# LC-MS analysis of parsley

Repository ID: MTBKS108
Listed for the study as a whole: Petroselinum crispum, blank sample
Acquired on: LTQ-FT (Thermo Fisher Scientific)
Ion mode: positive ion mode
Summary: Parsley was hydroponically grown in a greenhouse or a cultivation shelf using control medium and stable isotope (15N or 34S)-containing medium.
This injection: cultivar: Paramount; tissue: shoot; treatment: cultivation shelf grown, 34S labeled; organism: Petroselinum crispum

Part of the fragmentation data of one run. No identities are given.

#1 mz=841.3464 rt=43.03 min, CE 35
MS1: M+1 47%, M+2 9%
522.3166=5.7;626.4109=20.4;629.2845=5.6;647.3528=54.4;652.2955=31.1;670.1944=7.1;679.3350=42.5;684.3120=39.3;791.5023=10.2;809.3459=100.0

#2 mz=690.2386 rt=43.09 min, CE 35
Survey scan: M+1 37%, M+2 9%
270.1540=100.0;271.1476=24.1;288.1622=31.2;384.2147=15.9;402.2175=19.2;420.2343=55.9;421.3003=10.9;540.2665=29.8;558.2559=38.9;559.3456=9.6

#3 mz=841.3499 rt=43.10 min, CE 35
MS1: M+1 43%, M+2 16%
522.1907=7.5;626.3848=21.8;629.3845=5.2;647.3072=45.2;652.3481=29.1;670.2901=7.5;679.2723=34.9;684.2781=33.6;791.4101=9.9;809.3396=100.0

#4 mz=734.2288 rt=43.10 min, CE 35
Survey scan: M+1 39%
271.0639=7.2;296.1599=7.3;314.2035=23.3;332.2310=32.1;410.2239=10.4;428.2579=7.4;446.2037=8.2;464.2593=23.6;602.2925=100.0;603.2646=40.5

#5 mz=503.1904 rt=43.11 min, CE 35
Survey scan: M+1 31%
161.0505=15.8;175.0941=7.8;217.1213=3.9;237.0650=5.9;291.1631=8.5;311.1429=42.6;323.2198=100.0;341.1636=22.9;484.3632=11.5;485.1642=20.3

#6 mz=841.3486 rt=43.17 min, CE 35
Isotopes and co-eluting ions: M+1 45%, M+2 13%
603.3720=4.5;626.4050=18.0;629.2747=5.3;647.3444=44.4;652.2426=24.7;670.2449=7.0;679.2708=33.4;684.4090=31.8;791.4218=8.5;809.3691=100.0

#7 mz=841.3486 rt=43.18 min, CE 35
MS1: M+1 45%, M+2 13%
626.3349=19.1;647.2985=42.6;648.3430=14.5;652.2894=23.9;679.2539=38.6;680.4031=10.9;684.2947=36.9;685.3132=11.1;809.3429=100.0;810.3678=34.5

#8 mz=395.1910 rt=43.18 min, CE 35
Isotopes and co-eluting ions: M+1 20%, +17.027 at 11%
129.0102=6.6;146.9043=14.2;231.0694=17.3;233.1100=3.9;248.9490=16.8;341.0495=6.3;358.7347=5.1;359.3606=6.5;376.9672=100.0;385.4678=3.5

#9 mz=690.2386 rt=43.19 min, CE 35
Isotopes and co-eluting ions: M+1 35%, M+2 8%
270.1686=71.6;271.1409=62.7;288.1769=47.3;289.2757=27.4;420.2744=63.1;421.2742=77.2;541.2999=28.7;558.4272=28.3;559.3099=100.0;560.3465=26.9

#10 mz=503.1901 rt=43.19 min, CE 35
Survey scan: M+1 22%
161.0030=13.9;174.9873=12.7;217.0197=6.8;291.1776=8.8;311.1510=43.1;323.1499=100.0;341.1993=21.8;371.3910=11.0;484.8327=21.2;485.4731=25.4

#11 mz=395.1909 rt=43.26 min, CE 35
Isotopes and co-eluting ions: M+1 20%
126.8926=3.3;129.0677=5.2;146.9221=9.6;229.1730=2.4;231.0067=18.4;248.9962=14.9;341.1340=5.3;351.2132=3.4;359.1076=7.6;376.9794=100.0

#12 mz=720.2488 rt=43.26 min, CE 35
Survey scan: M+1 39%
240.0582=13.8;258.1822=19.1;270.1256=59.8;288.2170=17.0;301.2060=34.6;384.2930=12.6;402.1832=13.9;420.2347=100.0;570.3781=24.0;588.3845=27.4

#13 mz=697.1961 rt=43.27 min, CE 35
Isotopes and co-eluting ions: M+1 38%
271.0646=97.4;313.2281=3.9;367.2610=3.4;403.2435=16.3;433.0895=40.8;520.7182=2.2;546.5567=4.1;565.1116=100.0;678.2079=9.1;679.3262=5.8

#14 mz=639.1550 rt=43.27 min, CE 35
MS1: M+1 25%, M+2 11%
286.0885=8.8;301.0970=100.0;463.1288=5.9;620.2463=3.5;621.4120=7.8

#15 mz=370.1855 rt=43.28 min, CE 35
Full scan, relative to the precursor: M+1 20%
208.1259=100.0;309.2324=2.8;310.3413=2.1;337.2577=4.0;351.2711=6.8;352.2698=13.1;353.0916=2.4;360.6749=4.6

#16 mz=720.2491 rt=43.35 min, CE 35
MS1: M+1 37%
270.1764=100.0;288.1888=22.4;301.0946=23.4;384.2821=14.1;402.2422=16.6;409.1440=7.0;420.3249=63.6;487.2229=6.3;570.2702=35.9;588.2798=35.6

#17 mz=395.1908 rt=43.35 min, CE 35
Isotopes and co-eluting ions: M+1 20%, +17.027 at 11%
126.9601=3.8;128.9512=4.3;146.8967=7.2;230.9220=17.5;248.8706=13.6;333.3228=2.4;341.1786=7.4;351.1631=5.9;358.9975=11.2;376.9094=100.0

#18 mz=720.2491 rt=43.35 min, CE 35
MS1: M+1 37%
270.1488=100.0;271.1165=12.3;288.1675=21.1;301.0854=18.6;384.2866=12.7;402.2089=15.8;420.2761=60.6;421.3594=9.5;570.2908=28.5;588.2629=32.7

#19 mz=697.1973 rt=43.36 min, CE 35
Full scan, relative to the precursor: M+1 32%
271.1547=94.8;313.1971=5.1;367.1438=2.6;403.1277=17.9;415.2421=2.1;433.2191=36.1;565.1437=100.0;678.3828=6.3;679.4860=2.7

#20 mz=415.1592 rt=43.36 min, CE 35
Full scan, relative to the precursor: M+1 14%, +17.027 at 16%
120.9799=6.5;149.0269=45.9;167.1060=100.0;230.9243=11.6;367.1362=6.4;371.3116=8.5;379.1791=6.7;396.3324=11.4;397.2056=24.7;406.0721=5.1

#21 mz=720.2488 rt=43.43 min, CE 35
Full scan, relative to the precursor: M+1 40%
246.1408=5.7;270.1195=100.0;288.1899=21.4;301.1985=19.5;384.3217=14.1;402.3038=17.8;409.2341=5.9;420.2512=60.0;570.3755=41.0;588.2714=33.0

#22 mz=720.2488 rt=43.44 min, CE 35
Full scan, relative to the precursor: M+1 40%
270.1282=100.0;271.2506=14.3;288.1611=20.7;301.0563=14.8;384.2335=13.2;402.1807=13.2;420.2880=57.3;570.2869=30.1;571.3060=9.7;588.2927=31.4

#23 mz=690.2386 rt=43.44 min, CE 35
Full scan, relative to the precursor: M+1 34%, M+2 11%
270.1558=30.9;271.1527=6.0;288.1609=45.1;384.2603=4.2;402.2231=5.7;420.3036=58.6;475.0875=3.2;540.2420=10.6;558.2538=100.0;600.2770=3.7

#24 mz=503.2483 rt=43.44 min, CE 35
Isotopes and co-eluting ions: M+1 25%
323.1705=27.2;341.1938=39.0;416.1786=28.3;441.3020=72.4;444.9452=79.0;458.7897=92.7;467.2586=20.0;485.1889=100.0;486.3139=23.2;494.0226=27.1

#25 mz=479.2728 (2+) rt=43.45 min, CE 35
397.3042=100.0;398.2809=13.1;420.8139=29.0;421.4821=8.6;433.9689=9.0;434.9258=79.5;442.2616=19.2;561.2890=61.2;562.3867=9.4;682.5707=12.6

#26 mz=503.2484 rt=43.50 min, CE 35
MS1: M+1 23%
323.1179=97.5;371.2274=32.1;416.3075=20.5;441.3054=35.5;444.8446=26.4;457.1918=27.3;458.9971=100.0;484.2144=17.6;485.1815=88.6;486.2061=13.4

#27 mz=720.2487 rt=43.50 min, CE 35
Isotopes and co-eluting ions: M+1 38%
270.1360=100.0;271.2300=12.5;288.2221=19.6;301.1167=17.4;384.2361=14.0;402.1962=13.4;420.2650=55.8;570.3160=29.7;571.3724=9.6;588.2834=36.0

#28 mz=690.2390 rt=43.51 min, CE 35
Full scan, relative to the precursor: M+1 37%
270.1509=53.7;271.0417=8.7;288.2433=52.4;384.2717=10.5;402.2558=8.7;420.3135=81.2;457.2896=4.7;540.3524=22.6;558.3469=100.0;672.3705=4.4

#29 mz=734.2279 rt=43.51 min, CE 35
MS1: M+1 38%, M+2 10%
271.0930=2.7;420.3361=5.4;519.2584=2.5;602.2729=4.0;651.1581=53.3;690.2748=100.0;716.2397=6.6

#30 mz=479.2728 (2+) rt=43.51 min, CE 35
364.1443=5.6;397.2960=100.0;398.3501=10.6;420.7756=33.0;434.8057=73.7;435.4484=14.8;442.2748=19.9;561.3128=65.4;562.3984=9.5;682.4819=9.1

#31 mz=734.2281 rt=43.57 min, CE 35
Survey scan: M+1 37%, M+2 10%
420.2873=5.3;519.2540=2.6;558.2630=2.4;565.1268=2.1;651.1980=52.4;690.2713=100.0;716.2782=4.8

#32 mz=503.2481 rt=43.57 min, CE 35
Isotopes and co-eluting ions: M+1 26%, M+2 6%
160.9952=17.5;291.3068=17.9;311.2709=19.0;323.1729=97.8;341.2039=18.3;437.3784=16.2;458.9108=37.4;471.3811=20.4;484.5095=31.2;485.3133=100.0

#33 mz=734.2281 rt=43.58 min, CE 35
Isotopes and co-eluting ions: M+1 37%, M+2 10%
420.3180=4.6;519.2313=2.0;602.2455=2.2;651.2155=52.6;652.2200=7.4;690.3092=100.0;691.2763=17.5;716.2257=5.3

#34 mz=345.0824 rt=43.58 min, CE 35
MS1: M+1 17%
241.0796=100.0

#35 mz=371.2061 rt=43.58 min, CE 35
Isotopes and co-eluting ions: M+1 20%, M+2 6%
133.1284=9.2;191.1618=20.8;209.1805=35.5;247.1588=12.9;301.0975=18.5;327.1851=23.7;339.3335=21.7;341.2553=16.5;353.3024=100.0;361.7313=23.3

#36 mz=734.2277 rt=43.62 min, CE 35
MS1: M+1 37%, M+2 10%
420.2209=5.0;519.1644=2.8;558.3003=2.3;651.2568=50.6;690.3137=100.0;716.2291=5.4

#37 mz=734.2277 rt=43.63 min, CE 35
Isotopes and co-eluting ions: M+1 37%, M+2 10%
420.2528=4.2;519.2543=2.2;651.1824=52.5;652.2624=8.7;690.2733=100.0;691.3663=21.3;716.2115=5.7

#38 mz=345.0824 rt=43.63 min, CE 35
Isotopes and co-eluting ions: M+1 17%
241.0938=100.0;271.0545=2.5

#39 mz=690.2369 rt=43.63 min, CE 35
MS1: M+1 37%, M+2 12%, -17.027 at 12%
252.1617=3.8;270.1484=27.7;271.1716=11.0;288.1874=38.2;384.2009=4.5;402.2230=6.7;420.2326=100.0;540.1888=11.1;558.2543=71.3;672.4138=2.8

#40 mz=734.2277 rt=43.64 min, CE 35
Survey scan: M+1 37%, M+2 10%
420.3181=2.1;651.3688=9.8;652.2389=41.5;691.2379=100.0;692.2739=5.9;717.2584=5.6

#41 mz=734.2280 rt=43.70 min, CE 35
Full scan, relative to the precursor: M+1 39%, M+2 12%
420.2845=4.7;519.2612=2.2;651.2372=55.8;652.2928=11.4;690.2949=100.0;691.2986=25.7;716.2648=5.9

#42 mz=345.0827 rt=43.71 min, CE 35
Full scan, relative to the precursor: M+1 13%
241.0324=100.0;271.1347=4.1

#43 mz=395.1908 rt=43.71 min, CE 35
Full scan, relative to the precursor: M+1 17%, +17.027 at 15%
128.9501=3.0;146.8683=4.6;231.1109=10.0;249.0020=8.1;341.0179=4.9;351.0857=21.8;358.9516=19.6;367.3730=5.0;376.3947=9.5;377.1193=100.0

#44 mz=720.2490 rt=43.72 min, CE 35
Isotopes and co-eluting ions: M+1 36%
270.1619=100.0;271.1646=57.5;288.1700=19.0;301.0870=15.1;385.2588=14.9;403.2660=15.1;420.2701=42.6;421.2606=57.0;571.3469=40.4;589.3073=42.3

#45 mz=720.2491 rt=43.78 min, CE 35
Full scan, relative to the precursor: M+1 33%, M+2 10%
270.1288=100.0;288.2337=20.1;301.0799=20.3;384.3174=15.6;402.2591=14.7;409.1352=9.3;420.2875=52.4;487.2313=7.5;570.3553=35.1;588.3583=38.1

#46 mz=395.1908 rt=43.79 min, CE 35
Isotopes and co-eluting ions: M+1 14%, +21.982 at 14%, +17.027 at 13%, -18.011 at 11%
147.0899=5.0;230.9855=9.9;233.0068=2.8;249.0715=2.8;341.3100=3.6;350.2306=2.4;351.1866=9.9;359.1356=11.2;376.9534=100.0;386.3524=5.1

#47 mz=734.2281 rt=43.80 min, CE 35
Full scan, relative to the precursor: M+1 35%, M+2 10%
420.2098=2.9;421.3533=3.8;651.3069=8.5;652.2241=43.0;653.1878=16.4;690.5563=14.1;691.3143=100.0;692.3294=40.1;717.3032=9.0;718.2466=3.9

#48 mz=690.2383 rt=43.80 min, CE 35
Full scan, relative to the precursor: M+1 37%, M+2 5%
270.1113=25.0;271.0519=12.9;288.1604=33.2;301.1501=10.4;420.2625=100.0;421.2820=19.8;540.2809=9.4;558.2153=64.4;559.3199=22.6;673.3177=6.1

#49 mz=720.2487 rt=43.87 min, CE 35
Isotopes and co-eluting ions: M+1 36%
252.1485=6.8;270.1366=100.0;288.2272=23.2;301.1676=21.4;384.3039=16.3;402.2262=12.3;420.3349=69.2;570.3749=40.0;588.3671=43.7;702.3549=6.8

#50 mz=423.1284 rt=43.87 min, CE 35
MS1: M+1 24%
261.0294=100.0

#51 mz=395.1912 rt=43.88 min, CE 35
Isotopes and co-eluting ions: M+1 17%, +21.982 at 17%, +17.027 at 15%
146.9872=5.9;231.1611=10.7;233.0589=4.3;248.8852=6.0;291.1143=3.6;340.9506=4.2;358.9388=13.4;376.9979=100.0;380.1857=3.6;386.0511=6.9

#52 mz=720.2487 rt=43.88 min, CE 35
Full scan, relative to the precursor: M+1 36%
270.1119=100.0;288.1779=23.5;301.1041=19.2;384.2791=16.2;402.2468=17.7;420.2789=59.5;421.3935=11.5;570.3358=31.9;588.2865=33.3;589.3491=13.7

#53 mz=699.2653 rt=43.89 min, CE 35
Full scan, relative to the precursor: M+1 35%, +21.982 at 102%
451.4648=13.1;522.8503=19.2;569.5102=15.6;573.4321=15.6;611.3370=56.6;613.3239=15.1;655.4011=100.0;666.1586=15.7;680.4745=42.6;681.3853=53.5

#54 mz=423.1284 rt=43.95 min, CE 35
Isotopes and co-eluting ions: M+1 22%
261.0464=100.0

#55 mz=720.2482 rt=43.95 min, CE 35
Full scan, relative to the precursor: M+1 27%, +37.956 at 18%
252.1331=6.9;270.2128=100.0;288.1094=27.1;301.1804=30.2;384.1968=19.1;402.2914=20.4;420.3695=68.6;487.1860=6.6;570.2999=32.4;588.3134=56.4

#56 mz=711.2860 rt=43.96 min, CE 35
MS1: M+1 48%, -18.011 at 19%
270.9721=21.1;343.2208=16.1;526.3854=16.6;546.3029=15.0;661.2599=17.7;662.7031=13.8;667.5170=13.3;675.6548=15.2;692.3458=55.6;693.3884=100.0

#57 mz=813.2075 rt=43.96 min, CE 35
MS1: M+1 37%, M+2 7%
271.1434=57.7;403.2592=7.3;433.0405=7.7;519.1833=100.0;645.2834=21.0;651.2497=71.2;663.2724=65.2;681.1469=29.2;794.7917=34.0;795.4008=54.4

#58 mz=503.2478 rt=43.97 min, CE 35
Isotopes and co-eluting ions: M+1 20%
311.3310=15.6;323.1633=23.6;383.1255=13.1;443.1808=8.5;457.3178=10.2;459.0549=22.7;467.4237=12.2;484.4863=16.8;485.2314=100.0;486.2421=18.8

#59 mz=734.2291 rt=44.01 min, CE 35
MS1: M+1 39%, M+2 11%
271.0037=2.8;332.2372=3.1;420.2901=5.4;519.1804=2.1;558.1415=2.1;602.2616=4.4;651.2006=51.6;690.2823=100.0;716.2017=6.5

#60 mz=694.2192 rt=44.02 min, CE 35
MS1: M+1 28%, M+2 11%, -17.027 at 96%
247.1338=11.8;339.2039=13.2;443.1490=31.0;461.0294=40.0;479.0113=22.4;643.3221=23.4;657.3047=18.3;661.3837=23.4;675.2140=100.0;676.4121=21.3
